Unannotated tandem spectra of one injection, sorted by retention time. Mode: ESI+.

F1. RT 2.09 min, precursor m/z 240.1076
strong (>30%): 98.9786 113.0443 152.0450 152.0606 168.0851 177.0764 177.0894

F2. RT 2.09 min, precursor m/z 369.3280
strong (>30%): 70.0633 90.0520 91.0522 98.0581 160.0347 160.0525 161.0478 162.0355 162.0444 171.1248 190.0764 203.0779 204.0283 204.0403 218.0652 219.0707 222.0341 312.2617

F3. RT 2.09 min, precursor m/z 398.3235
strong (>30%): 85.0236
medium (5-30%): 60.0785 144.0963 182.0114 198.0550 198.0649 219.2018

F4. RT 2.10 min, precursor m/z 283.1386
strong (>30%): 151.0970
medium (5-30%): 118.0407 136.0575 151.0797

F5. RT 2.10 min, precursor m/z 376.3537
strong (>30%): 298.1395

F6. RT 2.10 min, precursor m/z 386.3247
strong (>30%): 85.0301 87.0412

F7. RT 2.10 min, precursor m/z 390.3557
strong (>30%): 258.1035 285.2594 292.2870 292.3014 298.2923 298.3117 311.1453 312.1301

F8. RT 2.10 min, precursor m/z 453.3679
strong (>30%): 210.1961 227.2065 251.1435

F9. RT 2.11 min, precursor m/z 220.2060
strong (>30%): 57.0695 72.0783 88.0431 108.0756 115.0492 130.0636 135.0742 140.0397 145.0763 145.0966 147.0548 147.0702 148.0603 156.0565 157.0728 158.0570 185.0784 203.0760

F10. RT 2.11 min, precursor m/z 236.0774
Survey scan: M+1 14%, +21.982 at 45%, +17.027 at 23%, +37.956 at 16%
strong (>30%): 116.1355 165.0582
medium (5-30%): 57.0685 86.0920 164.0631 166.0689 188.1941 218.0840

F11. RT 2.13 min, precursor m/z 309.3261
strong (>30%): 309.3261
weak (<5%): 93.0706 105.0670 114.1241 148.1150 274.1066

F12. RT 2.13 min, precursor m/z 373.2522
strong (>30%): 73.0503 76.0384 84.0391 97.0947 130.0492 212.2282 269.3004 270.2235 270.2397 309.3113 327.2749 373.2500

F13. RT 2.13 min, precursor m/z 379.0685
strong (>30%): 204.0102

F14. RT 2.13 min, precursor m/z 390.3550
strong (>30%): 287.2137 292.3014 292.3183 298.3069 312.1426 312.1575 342.3362 373.2473

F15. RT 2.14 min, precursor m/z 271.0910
strong (>30%): 41.0362 71.0856 127.9535

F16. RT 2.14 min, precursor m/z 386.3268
strong (>30%): 85.0248
medium (5-30%): 342.1176

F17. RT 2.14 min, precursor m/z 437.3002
strong (>30%): 97.0975 112.9920 113.0009 184.0741

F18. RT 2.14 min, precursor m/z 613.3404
strong (>30%): 271.2685 356.0717 357.0720 357.0853 358.0472

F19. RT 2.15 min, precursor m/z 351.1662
strong (>30%): 120.0784 120.0892 218.0900 219.0873

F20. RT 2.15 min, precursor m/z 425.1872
strong (>30%): 59.0579 160.0347 217.0744

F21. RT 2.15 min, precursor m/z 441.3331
strong (>30%): 102.0895 441.3381

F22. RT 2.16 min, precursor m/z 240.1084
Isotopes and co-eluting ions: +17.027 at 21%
strong (>30%): 98.9701 113.0397 140.0528 141.0591 152.0570 178.0855 187.0620 204.0802 204.0922
medium (5-30%): 57.0727 96.0410 112.0573 123.0203 124.0355 124.0542 127.0601 134.0210 134.0682

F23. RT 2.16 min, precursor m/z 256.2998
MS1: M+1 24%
strong (>30%): 57.0695 71.0843 85.1012
medium (5-30%): 43.0533 45.0340 84.0403 88.0786

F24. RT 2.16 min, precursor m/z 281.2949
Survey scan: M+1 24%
strong (>30%): 57.0684 84.0635 97.0725 109.1020 116.0460 136.0557 136.0655 151.0260 151.0415 238.0656 258.2770

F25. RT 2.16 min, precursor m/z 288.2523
strong (>30%): 57.0673 60.0424 67.0522 69.0728 83.0833 87.0280 95.0849 102.0553 116.0717 127.9455 169.9611 184.1998 196.2022 281.2810 281.3069

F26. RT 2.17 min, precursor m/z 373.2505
strong (>30%): 73.0418 99.0232 253.1984 270.2139 270.2486 373.2495
medium (5-30%): 83.0782 112.0335 212.2238 212.2381 256.1024 270.2370 300.1247 356.2225

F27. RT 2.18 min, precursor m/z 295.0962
strong (>30%): 136.0540 136.0671 162.0818 256.2665

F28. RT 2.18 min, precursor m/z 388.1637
strong (>30%): 45.0340 57.0716 71.0879 89.0598 89.0678 101.0598 111.0421 129.0478 129.0573 133.0808 177.1042 226.2456 227.2550 242.2139 284.2489 285.2211 285.2495 285.2661

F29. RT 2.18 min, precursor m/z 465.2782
strong (>30%): 91.0561 149.1324 159.1150 161.1315 181.1042 343.0199 380.0483 380.0674

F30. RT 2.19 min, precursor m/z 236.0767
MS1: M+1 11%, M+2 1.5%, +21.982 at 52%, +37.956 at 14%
strong (>30%): 165.0600
medium (5-30%): 43.0193 86.0999 88.0233 114.1347 115.1261 116.1386 116.1416 120.0400 136.0526 136.0641 138.0662 147.0583 149.0382 166.0690 209.0508

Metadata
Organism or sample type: Homo sapiens
MS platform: ABI Sciex 6600 TripleTOF
This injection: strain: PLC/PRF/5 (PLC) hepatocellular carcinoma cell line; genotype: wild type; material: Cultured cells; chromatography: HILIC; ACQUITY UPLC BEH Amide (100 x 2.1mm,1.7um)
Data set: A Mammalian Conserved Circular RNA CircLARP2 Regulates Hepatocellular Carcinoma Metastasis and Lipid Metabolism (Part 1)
